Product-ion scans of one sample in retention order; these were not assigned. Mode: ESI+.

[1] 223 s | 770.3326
205.0473 100
511.2839 42
623.2896 23
640.3419 20
512.2938 19
170.1021 18
231.0469 10
429.1588 9
147.0460 9
195.0051 9

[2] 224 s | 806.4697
117.0910 100
175.1329 33
127.0406 22
85.0295 18
233.1785 18
146.9838 14
115.0761 8
447.3550 8
86.0976 7
109.0297 6

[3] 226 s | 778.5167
117.0910 100
175.1331 49
233.1748 19
115.0753 12
447.3472 8
184.0735 8
118.0945 7
99.0814 5
101.0972 5
176.1389 4

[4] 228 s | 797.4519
797.4501 100
725.4264 46
635.3963 32
563.3871 24
184.0762 21
636.4096 12
726.4462 8
147.0451 6
242.7661 5
531.0269 4

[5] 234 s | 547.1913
147.0441 100
383.1495 42
148.0475 12
384.1518 12
167.0707 11
231.1052 8
119.0493 7
107.0504 7
229.0894 6
351.1293 6

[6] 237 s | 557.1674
177.0547 100
145.0285 23
117.0559 19
169.0520 14
178.0579 10
140.0693 3
447.3525 2
303.0889 2
146.0323 2
285.0769 2

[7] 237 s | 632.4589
133.0859 100
89.0607 57
467.2557 46
468.2582 19
307.2269 15
191.1305 13
485.2775 11
134.0908 10
151.1143 9
364.2357 7

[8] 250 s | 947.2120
177.0548 100
553.1008 46
293.0334 43
269.0326 37
109.0285 31
275.0221 28
287.0482 26
419.0743 26
201.0098 24
377.0617 23

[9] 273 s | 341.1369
341.1361 100
147.0444 17
80.9488 9
109.1022 3
82.9456 3
283.0981 3
119.0867 3
148.0483 2
256.0759 2
95.0862 2

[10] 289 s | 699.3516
699.3544 100
268.3033 23
437.2032 20
537.3160 19
147.0460 19
438.2037 8
268.2700 8
286.3136 8
81.0707 6
611.4855 5

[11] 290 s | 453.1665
453.1674 100
413.2716 1

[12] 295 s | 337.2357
337.2402 100
95.0856 13
81.0701 12
109.1013 8
227.0565 5
107.0866 5
83.0865 5
97.1021 4
123.1183 4
93.0707 4

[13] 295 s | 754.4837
437.1935 100
147.0441 47
438.1969 32
184.0737 26
191.0703 11
89.0602 3
119.0501 3
439.2074 3
95.0861 2
148.0483 2

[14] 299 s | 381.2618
381.2613 100
207.0681 1
147.0453 1
109.1020 1
81.0703 1
351.2534 1

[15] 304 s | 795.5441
795.5442 100
184.0733 11
86.0974 2
195.0057 1

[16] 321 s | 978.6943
131.0703 100
103.0754 17
117.0910 12
132.0737 7
447.3473 6
189.1122 5
175.1330 4
115.0758 2
448.3499 2
233.1782 2

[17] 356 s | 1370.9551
495.2656 100
663.4536 73
551.3282 54
439.2031 52
664.4570 50
607.3909 49
496.2688 46
608.3945 32
552.3312 27
440.2063 21

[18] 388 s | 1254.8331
259.1693 100
219.1049 18
219.1777 15
260.1767 13
163.0409 6
203.1087 6
83.0500 6
259.1446 6
1184.8750 4
163.1153 4

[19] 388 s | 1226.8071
259.1693 100
260.1727 17
203.1068 15
219.1745 8
219.1021 3
163.1119 3
188.0860 2
217.1591 2
204.1134 2
161.0985 2

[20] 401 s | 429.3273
429.3304 100
165.0912 37
163.1137 6
167.0729 6
191.1095 4
177.0934 4
95.0863 2
166.0961 2
149.0975 2
158.9664 2

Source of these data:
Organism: Zea mays
Mass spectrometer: Q-Exactive
Preparation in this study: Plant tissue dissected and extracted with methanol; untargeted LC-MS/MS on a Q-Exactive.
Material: corn plant tissue
Treatment: untreated control
Extract: methanol
Dataset: Corn-Bacillus Interaction V
